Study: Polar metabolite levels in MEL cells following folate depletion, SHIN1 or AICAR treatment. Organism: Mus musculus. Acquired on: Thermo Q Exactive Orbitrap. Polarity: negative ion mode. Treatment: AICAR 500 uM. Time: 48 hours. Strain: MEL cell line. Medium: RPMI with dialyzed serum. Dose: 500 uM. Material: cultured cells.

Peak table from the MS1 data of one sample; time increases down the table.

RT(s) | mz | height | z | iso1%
240 | 186.040 | 2.6e5 | - | -
240 | 319.067 | 2.1e5 | - | -
241 | 199.025 | 3.3e5 | - | -
241 | 413.084 | 9.7e4 | - | -
243 | 287.040 | 6.6e5 | 1 | 12
243 | 112.004 | 5.5e5 | - | -
243 | 100.004 | 2.2e5 | - | -
243 | 210.041 | 1.8e5 | - | -
243 | 129.030 | 1.6e5 | - | -
243 | 255.062 | 1.3e5 | - | -
243 | 124.004 | 1.0e5 | - | -
243 | 182.057 | 8.4e4 | - | -
244 | 314.051 | 5.5e5 | 1 | 15
244 | 115.040 | 4.1e5 | - | -
244 | 351.057 | 2.1e5 | - | -
244 | 317.051 | 1.5e5 | - | -
244 | 237.089 | 1.4e5 | - | -
244 | 154.947 | 1.3e5 | - | -
244 | 215.105 | 1.1e5 | - | -
245 | 302.051 | 1.4e5 | - | -
245 | 394.062 | 1.2e5 | - | -
245 | 240.012 | 8.8e4 | - | -
247 | 289.101 | 8.8e4 | - | -
247 | 109.052 | 8.7e4 | - | -
250 | 287.004 | 5.1e5 | - | -
250 | 301.020 | 1.8e5 | - | -
250 | 272.041 | 9.1e4 | - | -
251 | 171.067 | 1.1e6 | 1 | 10
251 | 130.998 | 1.0e6 | - | -
251 | 175.062 | 7.9e5 | - | -
251 | 202.073 | 4.9e5 | - | -
251 | 216.089 | 3.6e5 | - | -
251 | 214.073 | 2.5e5 | - | -
251 | 183.067 | 2.0e5 | - | -
251 | 185.083 | 1.9e5 | - | -
251 | 243.099 | 1.7e5 | - | -
251 | 161.083 | 1.6e5 | - | -
251 | 159.041 | 1.4e5 | - | -
251 | 210.002 | 1.3e5 | - | -
251 | 215.093 | 1.1e5 | - | -
251 | 187.073 | 1.0e5 | - | -
251 | 222.051 | 1.0e5 | - | -
251 | 261.062 | 9.7e4 | - | -
251 | 119.061 | 9.6e4 | - | -
251 | 219.088 | 9.4e4 | - | -
251 | 221.067 | 9.4e4 | - | -
251 | 155.082 | 8.6e4 | - | -
253 | 157.052 | 1.0e6 | - | -
253 | 124.051 | 9.0e5 | - | -
253 | 133.052 | 9.0e5 | - | -
253 | 159.067 | 8.6e5 | - | -
253 | 118.041 | 8.4e5 | - | -
253 | 147.067 | 6.4e5 | - | -
253 | 110.036 | 6.1e5 | - | -
253 | 75.006 | 5.1e5 | - | -
253 | 186.078 | 5.1e5 | - | -
253 | 161.047 | 4.5e5 | - | -
253 | 116.025 | 4.5e5 | - | -
253 | 90.009 | 3.9e5 | - | -
253 | 104.025 | 3.6e5 | - | -
253 | 160.063 | 3.0e5 | - | -
253 | 168.041 | 2.6e5 | - | -
253 | 120.020 | 2.3e5 | - | -
253 | 188.057 | 2.2e5 | - | -
253 | 204.089 | 2.2e5 | - | -
253 | 193.073 | 2.1e5 | - | -
253 | 169.052 | 2.0e5 | - | -
253 | 196.063 | 2.0e5 | - | -
253 | 165.078 | 1.9e5 | - | -
253 | 146.055 | 1.5e5 | - | -
253 | 239.105 | 1.4e5 | - | -
253 | 142.041 | 1.2e5 | - | -
253 | 192.078 | 1.1e5 | - | -
253 | 226.047 | 1.1e5 | - | -
253 | 224.094 | 1.0e5 | - | -
253 | 103.048 | 9.8e4 | - | -
253 | 141.019 | 9.7e4 | - | -
253 | 227.105 | 9.1e4 | - | -
253 | 115.030 | 9.1e4 | - | -
257 | 147.030 | 1.0e6 | - | -
257 | 409.079 | 9.8e5 | - | -
257 | 423.097 | 4.9e5 | - | -
257 | 298.056 | 4.6e5 | - | -
257 | 163.015 | 3.2e5 | - | -
257 | 408.082 | 2.9e5 | - | -
257 | 270.025 | 2.9e5 | - | -
257 | 379.069 | 2.6e5 | - | -
257 | 195.041 | 2.5e5 | - | -
257 | 224.043 | 2.4e5 | - | -
257 | 228.089 | 2.0e5 | - | -
257 | 236.004 | 1.7e5 | - | -
257 | 201.040 | 1.6e5 | - | -
257 | 103.999 | 1.6e5 | - | -
257 | 351.074 | 1.5e5 | - | -
257 | 244.084 | 1.3e5 | - | -
257 | 295.105 | 1.0e5 | - | -
257 | 253.084 | 9.9e4 | - | -
257 | 259.094 | 9.5e4 | - | -
257 | 144.006 | 8.4e4 | - | -
260 | 140.046 | 2.6e5 | - | -
261 | 135.067 | 6.3e5 | - | -
261 | 225.051 | 5.9e5 | - | -
261 | 107.025 | 5.0e5 | - | -
261 | 184.062 | 4.5e5 | - | -
261 | 330.046 | 3.7e5 | - | -
261 | 240.062 | 3.6e5 | - | -
261 | 477.099 | 3.4e5 | - | -
261 | 160.051 | 3.4e5 | - | -
261 | 359.073 | 3.2e5 | - | -
261 | 75.026 | 3.2e5 | - | -
261 | 200.094 | 3.1e5 | - | -
261 | 152.046 | 3.0e5 | - | -
261 | 141.030 | 2.9e5 | - | -
261 | 166.062 | 2.9e5 | - | -
261 | 178.062 | 2.6e5 | - | -
261 | 190.073 | 2.5e5 | - | -
261 | 201.078 | 2.4e5 | - | -
261 | 263.078 | 2.4e5 | - | -
261 | 254.078 | 2.3e5 | - | -
261 | 146.036 | 2.3e5 | - | -
261 | 251.067 | 2.1e5 | - | -
261 | 138.031 | 2.0e5 | - | -
261 | 191.057 | 2.0e5 | - | -
261 | 162.078 | 2.0e5 | - | -
261 | 102.975 | 1.9e5 | - | -
261 | 213.089 | 1.9e5 | - | -
261 | 102.996 | 1.9e5 | - | -
261 | 252.062 | 1.8e5 | - | -
261 | 203.057 | 1.7e5 | - | -
261 | 112.015 | 1.6e5 | - | -
261 | 217.073 | 1.6e5 | - | -
261 | 199.062 | 1.5e5 | - | -
261 | 211.073 | 1.5e5 | - | -
261 | 192.089 | 1.5e5 | - | -
261 | 218.068 | 1.5e5 | - | -
261 | 281.089 | 1.5e5 | - | -
261 | 277.094 | 1.5e5 | - | -
261 | 199.036 | 1.5e5 | - | -
261 | 212.020 | 1.4e5 | - | -
261 | 272.089 | 1.3e5 | - | -
261 | 293.089 | 1.3e5 | - | -
261 | 180.078 | 1.3e5 | - | -
261 | 180.041 | 1.2e5 | - | -
261 | 244.057 | 1.2e5 | - | -
261 | 220.084 | 1.2e5 | - | -
261 | 314.091 | 1.2e5 | - | -
261 | 165.041 | 1.2e5 | - | -
261 | 165.030 | 1.2e5 | - | -
261 | 165.067 | 1.1e5 | - | -
261 | 269.115 | 1.0e5 | - | -
261 | 207.052 | 1.0e5 | - | -
261 | 327.083 | 9.7e4 | - | -
261 | 282.110 | 9.0e4 | - | -
261 | 103.040 | 8.4e4 | - | -
263 | 141.067 | 6.5e5 | - | -
263 | 100.040 | 6.0e5 | - | -
263 | 232.046 | 5.0e5 | - | -
263 | 367.052 | 3.5e5 | - | -
263 | 142.996 | 3.1e5 | - | -
263 | 103.031 | 2.2e5 | - | -
263 | 132.002 | 1.4e5 | - | -
264 | 321.063 | 1.1e6 | - | -
264 | 176.010 | 4.0e5 | - | -
264 | 286.056 | 3.7e5 | - | -
264 | 157.033 | 3.7e5 | - | -
264 | 229.035 | 3.6e5 | - | -
264 | 210.078 | 2.5e5 | - | -
264 | 155.046 | 2.3e5 | - | -
264 | 235.047 | 1.9e5 | - | -
264 | 205.073 | 1.9e5 | - | -
264 | 279.073 | 1.7e5 | - | -
264 | 226.073 | 1.7e5 | - | -
264 | 213.051 | 1.6e5 | - | -
264 | 190.062 | 1.6e5 | - | -
264 | 297.084 | 1.5e5 | - | -
264 | 237.062 | 1.5e5 | - | -
264 | 240.089 | 1.5e5 | - | -
264 | 305.015 | 1.4e5 | - | -
264 | 153.991 | 1.3e5 | - | -
264 | 192.041 | 1.3e5 | - | -
264 | 172.051 | 1.1e5 | - | -
264 | 215.056 | 1.1e5 | - | -
264 | 249.062 | 1.1e5 | - | -
264 | 267.073 | 9.5e4 | - | -
265 | 84.009 | 3.1e5 | - | -
267 | 284.088 | 9.7e4 | - | -
270 | 103.007 | 1.0e6 | - | -
270 | 194.057 | 1.5e5 | - | -
270 | 176.046 | 1.4e5 | - | -
270 | 259.094 | 9.1e4 | - | -
270 | 143.071 | 8.5e4 | - | -
273 | 316.067 | 9.6e5 | - | -
273 | 421.043 | 9.0e5 | - | -
273 | 441.052 | 6.9e5 | - | -
273 | 157.014 | 6.7e5 | - | -
273 | 178.051 | 6.6e5 | - | -
273 | 74.992 | 4.7e5 | - | -
273 | 75.026 | 4.5e5 | - | -
273 | 207.014 | 4.2e5 | - | -
273 | 232.046 | 3.9e5 | - | -
273 | 347.023 | 3.8e5 | - | -
273 | 273.025 | 3.8e5 | - | -
273 | 394.965 | 3.7e5 | - | -
273 | 305.032 | 3.5e5 | - | -
273 | 262.056 | 3.5e5 | - | -
273 | 112.999 | 3.4e5 | - | -
273 | 157.011 | 3.2e5 | - | -
273 | 159.030 | 3.0e5 | - | -
273 | 423.078 | 2.9e5 | - | -
273 | 228.996 | 2.6e5 | - | -
273 | 317.062 | 2.4e5 | - | -
273 | 157.033 | 2.2e5 | - | -
273 | 112.985 | 2.2e5 | - | -
273 | 270.025 | 1.6e5 | - | -
273 | 201.023 | 1.6e5 | - | -
273 | 318.083 | 1.3e5 | - | -
273 | 229.046 | 1.2e5 | - | -
273 | 309.046 | 8.3e4 | - | -
274 | 449.037 | 2.6e5 | - | -
274 | 380.083 | 2.1e5 | - | -
275 | 103.009 | 2.4e5 | - | -
277 | 291.052 | 1.1e6 | - | -
277 | 289.037 | 7.6e5 | - | -
277 | 308.992 | 7.2e5 | - | -
277 | 333.027 | 6.0e5 | - | -
277 | 127.015 | 6.0e5 | - | -
277 | 115.999 | 5.5e5 | - | -
277 | 210.986 | 5.0e5 | - | -
277 | 433.023 | 4.5e5 | - | -
277 | 313.037 | 4.0e5 | - | -
277 | 498.109 | 3.9e5 | - | -
277 | 709.071 | 3.9e5 | - | -
277 | 353.036 | 3.3e5 | - | -
277 | 162.012 | 3.3e5 | - | -
277 | 290.056 | 3.2e5 | - | -
277 | 331.011 | 3.1e5 | - | -
277 | 307.030 | 2.9e5 | - | -
277 | 304.067 | 2.8e5 | - | -
277 | 389.017 | 2.5e5 | - | -
277 | 288.041 | 2.2e5 | - | -
277 | 332.062 | 2.0e5 | - | -
277 | 254.030 | 2.0e5 | - | -
277 | 171.030 | 1.9e5 | - | -
277 | 277.036 | 1.9e5 | - | -
277 | 329.012 | 1.6e5 | - | -
277 | 136.015 | 1.5e5 | - | -
277 | 199.036 | 1.5e5 | - | -
277 | 217.036 | 1.4e5 | - | -
277 | 330.015 | 1.4e5 | - | -
277 | 253.046 | 1.3e5 | - | -
277 | 137.024 | 1.3e5 | - | -
277 | 139.001 | 1.2e5 | - | -
277 | 139.015 | 1.2e5 | - | -
278 | 92.025 | 8.5e5 | - | -
278 | 91.030 | 6.6e5 | - | -
278 | 237.025 | 5.1e5 | - | -
278 | 104.025 | 2.8e5 | - | -
278 | 184.062 | 2.6e5 | - | -
278 | 155.036 | 1.7e5 | - | -
278 | 158.036 | 1.3e5 | - | -
280 | 142.014 | 6.9e5 | - | -
280 | 364.088 | 2.2e5 | - | -
281 | 677.046 | 9.4e4 | - | -
283 | 117.014 | 1.9e5 | - | -
283 | 76.988 | 1.5e5 | - | -
284 | 85.004 | 6.8e5 | - | -
284 | 132.030 | 3.4e5 | - | -
284 | 73.996 | 3.3e5 | - | -
284 | 117.015 | 3.1e5 | - | -
284 | 271.057 | 2.0e5 | - | -
284 | 163.051 | 1.5e5 | - | -
284 | 377.053 | 1.5e5 | - | -
284 | 154.014 | 1.3e5 | - | -
284 | 171.102 | 1.2e5 | - | -
284 | 230.104 | 1.1e5 | - | -
284 | 377.034 | 1.0e5 | - | -
284 | 154.087 | 9.7e4 | - | -
284 | 168.030 | 8.9e4 | - | -
285 | 121.052 | 8.7e5 | - | -
285 | 222.052 | 7.2e5 | - | -
285 | 73.029 | 6.5e5 | - | -
285 | 74.025 | 4.7e5 | - | -
285 | 123.056 | 4.6e5 | - | -
285 | 111.056 | 3.7e5 | - | -
285 | 498.109 | 3.6e5 | - | -
285 | 86.025 | 2.9e5 | - | -
285 | 119.035 | 2.8e5 | - | -
285 | 165.019 | 2.7e5 | - | -
285 | 107.044 | 2.5e5 | - | -
285 | 80.965 | 2.5e5 | - | -
285 | 108.056 | 2.5e5 | - | -
285 | 96.970 | 2.5e5 | - | -
285 | 102.019 | 2.4e5 | - | -
285 | 82.030 | 2.4e5 | - | -
285 | 228.126 | 2.4e5 | - | -
285 | 129.055 | 1.9e5 | - | -
285 | 199.073 | 1.7e5 | - | -
285 | 123.067 | 1.5e5 | - | -
285 | 232.924 | 1.5e5 | - | -
285 | 178.062 | 1.4e5 | - | -
285 | 267.035 | 1.3e5 | - | -
285 | 283.264 | 1.3e5 | - | -
285 | 129.092 | 1.3e5 | - | -
285 | 246.061 | 1.3e5 | - | -
285 | 154.947 | 1.2e5 | - | -
285 | 143.071 | 1.2e5 | - | -
285 | 157.087 | 1.2e5 | - | -
285 | 143.107 | 1.1e5 | - | -
285 | 101.061 | 1.1e5 | - | -
285 | 244.083 | 1.1e5 | - | -
285 | 158.072 | 1.0e5 | - | -
285 | 166.051 | 9.7e4 | - | -
285 | 114.056 | 9.3e4 | - | -
287 | 110.975 | 1.0e6 | - | -
287 | 274.025 | 1.0e6 | - | -
287 | 204.051 | 9.8e5 | 1 | 7
287 | 291.052 | 8.9e5 | - | -
287 | 287.040 | 7.6e5 | - | -
287 | 307.084 | 7.6e5 | - | -
287 | 379.069 | 7.5e5 | - | -
287 | 564.089 | 7.2e5 | - | -
287 | 174.040 | 5.4e5 | - | -
287 | 509.077 | 4.1e5 | - | -
287 | 419.027 | 4.0e5 | - | -
287 | 393.048 | 3.6e5 | - | -
287 | 172.025 | 3.3e5 | - | -
287 | 289.037 | 3.3e5 | - | -
287 | 320.955 | 3.2e5 | - | -
287 | 253.019 | 2.9e5 | - | -
287 | 477.069 | 2.6e5 | - | -
287 | 210.040 | 2.6e5 | - | -
287 | 112.040 | 2.4e5 | - | -
287 | 333.046 | 2.4e5 | - | -
287 | 440.067 | 2.3e5 | - | -
287 | 89.028 | 2.3e5 | - | -
287 | 206.067 | 2.1e5 | - | -
287 | 229.083 | 1.9e5 | - | -
287 | 243.080 | 1.8e5 | - | -
287 | 413.046 | 1.7e5 | - | -
287 | 194.042 | 1.7e5 | - | -
287 | 477.051 | 1.4e5 | - | -
287 | 381.031 | 1.4e5 | - | -
287 | 472.094 | 1.3e5 | - | -
287 | 234.061 | 1.2e5 | - | -
287 | 158.993 | 1.2e5 | - | -
287 | 89.002 | 1.1e5 | - | -
287 | 392.051 | 8.9e4 | - | -
288 | 243.012 | 1.0e6 | - | -
288 | 87.009 | 8.7e5 | - | -
288 | 114.019 | 7.3e5 | - | -
288 | 182.990 | 6.2e5 | - | -
288 | 345.027 | 5.2e5 | - | -
288 | 218.030 | 4.6e5 | - | -
288 | 104.035 | 4.6e5 | - | -
288 | 112.004 | 4.5e5 | - | -
288 | 307.112 | 4.5e5 | - | -
288 | 76.970 | 4.1e5 | - | -
288 | 479.083 | 4.0e5 | - | -
288 | 152.980 | 3.8e5 | - | -
288 | 481.023 | 3.5e5 | - | -
288 | 127.999 | 2.1e5 | - | -
288 | 217.052 | 2.1e5 | - | -
288 | 432.118 | 2.0e5 | - | -
288 | 378.072 | 2.0e5 | - | -
288 | 175.041 | 1.9e5 | - | -
288 | 361.039 | 1.9e5 | - | -
288 | 243.050 | 1.8e5 | - | -
288 | 435.058 | 1.8e5 | - | -
288 | 473.035 | 1.8e5 | - | -
288 | 383.046 | 1.7e5 | - | -
288 | 247.026 | 1.6e5 | - | -
288 | 159.010 | 1.6e5 | - | -
288 | 158.046 | 1.5e5 | - | -
288 | 276.072 | 1.5e5 | - | -
288 | 379.032 | 1.4e5 | - | -
288 | 315.035 | 1.4e5 | - | -
288 | 169.014 | 1.3e5 | - | -
288 | 124.040 | 1.2e5 | - | -
288 | 227.201 | 8.6e4 | - | -
290 | 452.074 | 2.7e5 | - | -
290 | 121.029 | 2.1e5 | - | -
290 | 181.061 | 1.4e5 | - | -
290 | 152.083 | 1.0e5 | - | -
290 | 135.945 | 9.2e4 | - | -
291 | 116.983 | 9.9e4 | - | -
293 | 154.998 | 5.3e5 | - | -
294 | 391.032 | 7.9e5 | - | -
294 | 173.095 | 5.7e5 | - | -
294 | 392.064 | 5.5e5 | - | -
294 | 420.046 | 3.8e5 | - | -
294 | 95.980 | 3.5e5 | - | -
294 | 325.004 | 3.4e5 | - | -
294 | 377.089 | 2.4e5 | - | -
294 | 89.027 | 2.2e5 | - | -
294 | 364.058 | 1.9e5 | - | -
294 | 217.016 | 1.3e5 | - | -
294 | 409.043 | 1.2e5 | - | -
294 | 546.090 | 1.2e5 | - | -
294 | 96.993 | 1.2e5 | - | -
294 | 147.045 | 1.1e5 | - | -
